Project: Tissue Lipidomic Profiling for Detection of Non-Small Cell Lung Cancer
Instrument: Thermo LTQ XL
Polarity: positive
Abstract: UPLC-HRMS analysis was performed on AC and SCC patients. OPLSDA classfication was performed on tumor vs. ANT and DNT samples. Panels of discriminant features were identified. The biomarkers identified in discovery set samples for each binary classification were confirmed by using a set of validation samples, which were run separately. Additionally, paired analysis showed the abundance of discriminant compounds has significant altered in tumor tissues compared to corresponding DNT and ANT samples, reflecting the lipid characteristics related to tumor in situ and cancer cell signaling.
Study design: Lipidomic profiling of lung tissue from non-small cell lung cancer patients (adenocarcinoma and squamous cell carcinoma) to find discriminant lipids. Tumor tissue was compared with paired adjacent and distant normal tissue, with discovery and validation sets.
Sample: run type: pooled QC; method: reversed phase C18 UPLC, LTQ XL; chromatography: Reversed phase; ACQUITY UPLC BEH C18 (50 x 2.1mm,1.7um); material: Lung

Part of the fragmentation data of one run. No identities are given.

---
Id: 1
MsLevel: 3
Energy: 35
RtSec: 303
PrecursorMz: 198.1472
MZ: [198.147, 70.937, 189.345, 66.135, 146.307, 169.032, 127.816, 109.004, 149.389, 186.887, 58.949, 73.424, 143.667, 63.019, 126.505, 134.408, 114.065, 69.064, 70.550, 52.274, 70.519, 51.098, 94.619, 107.600, 103.931, 92.915, 76.925, 148.927]
int: [100, 39, 39, 36, 33, 32, 32, 30, 29, 29, 29, 28, 28, 27, 27, 27, 27, 27, 27, 27, 26, 26, 26, 26, 26, 25, 25, 24]

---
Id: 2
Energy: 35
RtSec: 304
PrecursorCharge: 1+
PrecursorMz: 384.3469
MZ: [338.342]
int: [100]

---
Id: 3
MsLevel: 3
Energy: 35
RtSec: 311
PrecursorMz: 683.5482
MZ: [283.748, 198.150, 200.039, 189.334, 189.346, 429.608, 189.361, 189.355, 456.710, 618.634, 375.213, 189.387, 335.860, 441.735, 340.664, 189.314, 288.368, 479.385, 314.562, 281.172, 236.362, 656.911, 478.415, 450.928, 211.783, 409.165, 436.720, 369.782]
int: [100, 81, 54, 35, 35, 35, 34, 31, 28, 28, 28, 28, 28, 28, 27, 25, 24, 24, 24, 24, 23, 23, 23, 23, 23, 22, 22, 22]

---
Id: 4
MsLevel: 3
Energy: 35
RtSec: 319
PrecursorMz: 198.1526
MZ: [198.150, 88.907, 72.335, 70.937, 66.135, 118.228, 110.760, 167.688, 57.753, 144.160, 61.670, 73.363, 58.595, 91.464, 171.640, 114.456, 90.103, 66.636, 122.478, 60.989, 109.409, 72.017, 72.363, 99.904, 176.993, 85.893, 165.034, 160.181]
int: [100, 38, 34, 32, 30, 27, 27, 27, 26, 25, 25, 25, 25, 24, 24, 24, 24, 24, 24, 23, 23, 23, 23, 23, 22, 22, 22, 22]

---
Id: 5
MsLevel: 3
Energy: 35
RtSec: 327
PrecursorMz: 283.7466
MZ: [198.152, 283.748, 200.039, 66.135, 72.335, 156.210, 200.009, 86.883, 273.500, 215.514, 139.346, 155.674, 125.407, 78.206, 233.199, 276.097, 218.292, 196.482, 85.417, 84.742, 141.450, 139.628, 73.269, 68.993, 181.084, 94.063, 157.855, 168.811]
int: [100, 81, 79, 40, 36, 31, 30, 29, 28, 28, 27, 26, 26, 26, 26, 26, 26, 26, 25, 25, 25, 25, 25, 25, 25, 24, 24, 24]

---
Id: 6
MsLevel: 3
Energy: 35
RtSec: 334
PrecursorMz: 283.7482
MZ: [198.151, 283.748, 200.037, 273.500, 88.906, 219.249, 71.500, 88.882, 135.688, 152.919, 71.031, 167.768, 151.733, 267.298, 67.984, 152.734, 148.521, 66.152, 148.054, 266.936, 96.610, 197.712, 113.721, 210.857, 79.896, 170.943, 86.790, 142.655]
int: [100, 94, 81, 36, 34, 26, 26, 26, 25, 25, 24, 24, 24, 24, 24, 23, 23, 23, 23, 22, 22, 22, 22, 22, 22, 22, 22, 22]

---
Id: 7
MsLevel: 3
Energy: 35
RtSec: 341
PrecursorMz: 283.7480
MZ: [283.748, 198.153, 200.038, 66.135, 88.906, 181.488, 106.180, 100.171, 110.489, 86.494, 198.073, 213.623, 196.899, 90.569, 231.709, 120.631, 90.740, 117.964, 73.092, 120.485, 67.786, 201.329, 85.245, 76.158, 198.804, 83.095, 273.133, 173.109]
int: [100, 90, 54, 28, 26, 23, 21, 21, 20, 20, 20, 20, 20, 20, 20, 20, 19, 19, 19, 19, 19, 19, 19, 18, 18, 18, 18, 18]

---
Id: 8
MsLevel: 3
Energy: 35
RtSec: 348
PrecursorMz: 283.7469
MZ: [198.151, 283.748, 200.041, 70.937, 88.908, 66.135, 67.011, 273.500, 74.496, 164.576, 138.937, 72.335, 190.940, 223.077, 118.897, 118.290, 70.900, 254.538, 74.805, 198.608, 271.317, 72.038, 272.858, 212.377, 148.173, 71.963, 164.659, 163.965]
int: [100, 88, 65, 29, 28, 28, 28, 27, 25, 25, 25, 25, 24, 24, 23, 23, 23, 23, 23, 23, 22, 22, 22, 22, 22, 22, 22, 22]

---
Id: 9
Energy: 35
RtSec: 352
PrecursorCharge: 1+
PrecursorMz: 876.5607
MZ: [283.747, 275.312, 415.781, 399.140, 255.116, 476.082, 252.002, 338.908, 525.633, 304.293, 444.705, 293.006, 411.496, 844.446]
int: [100, 36, 34, 34, 33, 32, 30, 30, 30, 29, 29, 28, 28, 27]

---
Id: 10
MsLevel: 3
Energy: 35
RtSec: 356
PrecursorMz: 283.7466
MZ: [283.748, 198.153, 200.040, 70.937, 83.640, 154.285, 72.335, 88.907, 84.805, 72.347, 66.135, 67.064, 102.087, 70.957, 166.823, 115.839, 116.062, 96.719, 121.652, 133.318, 96.845, 152.342, 84.923, 107.305, 133.189, 139.839, 89.069, 120.229]
int: [100, 93, 53, 24, 24, 23, 22, 21, 21, 21, 21, 21, 20, 20, 19, 19, 19, 19, 19, 19, 19, 19, 19, 19, 18, 18, 18, 18]

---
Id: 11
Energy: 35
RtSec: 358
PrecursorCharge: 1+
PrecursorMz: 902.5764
MZ: [283.748, 618.664, 359.017, 800.138, 437.865, 664.536, 374.409, 647.638, 289.783, 726.586, 579.243, 433.776, 827.582, 448.097, 332.954, 741.458, 388.864, 568.192, 819.547, 335.261, 335.113, 632.386, 262.871, 709.216, 739.445, 513.843, 346.274, 397.800]
int: [100, 31, 28, 28, 26, 25, 25, 24, 24, 24, 23, 23, 23, 23, 23, 23, 22, 22, 22, 22, 22, 21, 20, 20, 20, 20, 20, 19]

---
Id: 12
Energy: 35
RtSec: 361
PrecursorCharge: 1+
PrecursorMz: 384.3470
MZ: [338.342]
int: [100]
